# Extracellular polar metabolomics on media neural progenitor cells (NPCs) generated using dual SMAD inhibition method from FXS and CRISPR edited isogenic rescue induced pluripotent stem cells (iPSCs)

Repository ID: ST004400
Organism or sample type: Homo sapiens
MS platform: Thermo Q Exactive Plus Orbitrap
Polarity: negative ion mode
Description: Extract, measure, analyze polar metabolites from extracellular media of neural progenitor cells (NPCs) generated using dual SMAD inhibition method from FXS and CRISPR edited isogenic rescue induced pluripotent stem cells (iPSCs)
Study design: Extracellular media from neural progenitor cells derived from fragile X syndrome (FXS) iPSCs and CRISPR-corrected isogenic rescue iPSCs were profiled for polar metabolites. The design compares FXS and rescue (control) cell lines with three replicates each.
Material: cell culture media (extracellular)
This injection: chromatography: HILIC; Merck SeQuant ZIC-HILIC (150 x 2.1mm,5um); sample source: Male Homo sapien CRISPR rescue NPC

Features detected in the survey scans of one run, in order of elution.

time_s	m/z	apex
503	183.067	1.7e5
503	164.045	1.7e5
503	161.082	1.6e5
503	152.045	1.6e5
503	138.030	1.6e5
503	150.030	1.6e5
503	96.055	1.6e5
503	96.008	1.5e5
503	76.003	1.5e5
503	166.061	1.4e5
503	445.154	1.4e5
503	164.082	1.4e5
503	321.024	1.3e5
503	134.071	1.3e5
503	191.056	1.3e5
503	203.093	1.2e5
503	103.998	1.2e5
503	199.073	1.2e5
503	176.057	1.2e5
503	162.077	1.2e5
503	151.061	1.1e5
503	176.082	1.1e5
503	165.077	1.1e5
503	142.040	1.0e5
503	259.013	9.2e4
503	193.090	8.8e4
503	111.044	8.1e4
503	170.081	7.8e4
503	94.950	6.5e4
503	299.097	5.3e5
503	397.004	2.4e5
503	470.152	1.0e5
504	342.112	4.9e5
504	305.012	3.7e5
504	172.062	3.1e5
504	99.019	2.6e5
504	213.088	2.5e5
504	123.019	1.7e5
504	579.208	1.6e5
504	204.088	1.3e5
504	186.040	1.2e5
504	188.093	8.5e4
504	156.066	8.5e4
504	382.989	8.3e4
504	185.045	7.9e4
504	153.028	7.7e4
506	104.034	4.3e5
506	193.061	8.7e4
506	154.086	6.3e4
506	163.039	5.8e4
506	285.082	8.4e4
507	94.992	1.7e5
507	94.976	1.6e5
507	163.049	9.4e4
507	534.205	8.4e4
509	254.067	6.4e5
509	236.056	5.0e5
509	235.072	2.3e5
509	168.066	1.5e5
509	131.975	8.6e4
510	198.078	2.7e5
510	184.061	2.5e5
510	265.083	2.2e5
510	158.046	2.0e5
510	196.061	1.4e5
510	178.061	1.1e5
510	191.093	1.0e5
510	205.072	9.1e4
510	167.057	8.2e4
510	195.077	8.1e4
510	117.045	7.4e4
512	118.040	7.5e5
512	171.067	6.9e5
512	133.051	6.2e5
512	130.040	5.8e5
512	93.008	4.3e5
512	74.992	3.9e5
512	119.024	2.3e5
512	133.040	2.2e5
512	228.088	2.1e5
512	214.073	2.0e5
512	156.943	2.0e5
512	135.030	1.6e5
512	185.082	1.6e5
512	174.066	1.4e5
512	134.071	1.4e5
512	239.105	1.3e5
512	119.060	1.3e5
512	174.961	1.3e5
512	193.035	1.1e5
512	169.050	1.0e5
512	177.040	1.0e5
512	203.056	1.0e5
512	179.045	9.2e4
512	176.046	9.0e4
512	213.077	8.5e4
512	179.034	8.1e4
513	284.099	3.4e5
513	272.087	2.3e5
513	234.921	1.8e5
513	148.014	9.7e4
513	258.071	9.4e4
513	194.939	8.6e4
513	153.055	8.0e4
513	446.152	3.2e5
513	233.924	2.5e5
514	80.964	5.6e5
514	231.060	3.4e5
514	337.968	1.4e5
514	176.082	9.1e4
514	209.934	8.2e4
514	227.068	6.5e4
514	224.056	6.1e4
516	355.978	2.5e5
516	279.000	1.6e5
516	279.997	1.4e5
516	144.014	9.4e4
516	187.097	8.9e4
516	111.044	7.2e4
516	164.001	6.8e4
517	150.022	3.2e5
517	154.086	1.0e5
517	86.939	7.2e4
517	231.047	6.4e4
517	132.041	6.4e4
517	314.097	6.3e4
519	130.050	3.3e5
519	146.050	3.3e5
519	72.008	3.0e5
519	488.163	2.6e5
519	94.976	1.8e5
519	273.070	1.5e5
519	182.012	9.8e4
519	120.995	7.1e4
519	102.018	6.4e4
519	163.039	6.2e4
520	147.042	2.4e5
520	94.971	1.2e5
520	204.088	9.0e4
520	128.029	7.6e4
520	411.057	6.7e4
520	337.063	1.6e5
520	273.058	1.3e5
520	506.087	5.8e4
522	315.081	5.0e5
522	112.039	4.2e5
522	168.027	4.0e5
522	397.989	3.9e5
522	320.011	2.8e5
522	337.051	2.0e5
522	315.069	1.8e5
522	267.012	1.2e5
522	186.025	1.2e5
522	151.062	1.1e5
522	353.028	8.9e4
522	359.045	8.4e4
522	153.029	7.2e4
522	331.046	7.7e4
523	116.070	5.3e5
523	149.045	3.1e5
523	135.029	1.8e5
523	75.027	1.1e5
523	182.046	9.5e4
523	297.022	9.3e4
523	128.039	9.2e4
523	141.066	8.6e4
523	180.077	6.8e4
523	169.061	6.8e4
523	361.980	6.7e4
523	185.046	6.5e4
523	91.039	5.8e4
524	148.014	1.0e5
524	156.029	9.4e4
524	178.072	8.6e4
526	135.970	2.0e5
526	166.017	1.3e5
526	133.059	1.1e5
526	134.017	9.8e4
526	150.055	8.5e4
526	156.066	7.8e4
526	191.082	6.7e4
526	302.001	6.4e4
526	111.044	6.2e4
526	466.870	6.1e4
526	149.035	5.9e4
527	301.065	1.3e5
527	134.041	8.4e4
527	208.061	5.7e4
529	94.991	1.8e5
529	247.039	8.7e4
529	132.037	8.5e4
529	301.053	5.9e4
530	129.031	4.4e5
530	138.030	1.1e5
530	132.033	1.1e5
530	323.035	6.7e4
532	133.026	8.6e4
532	224.023	6.4e4
532	309.019	6.7e4
532	287.037	6.5e4
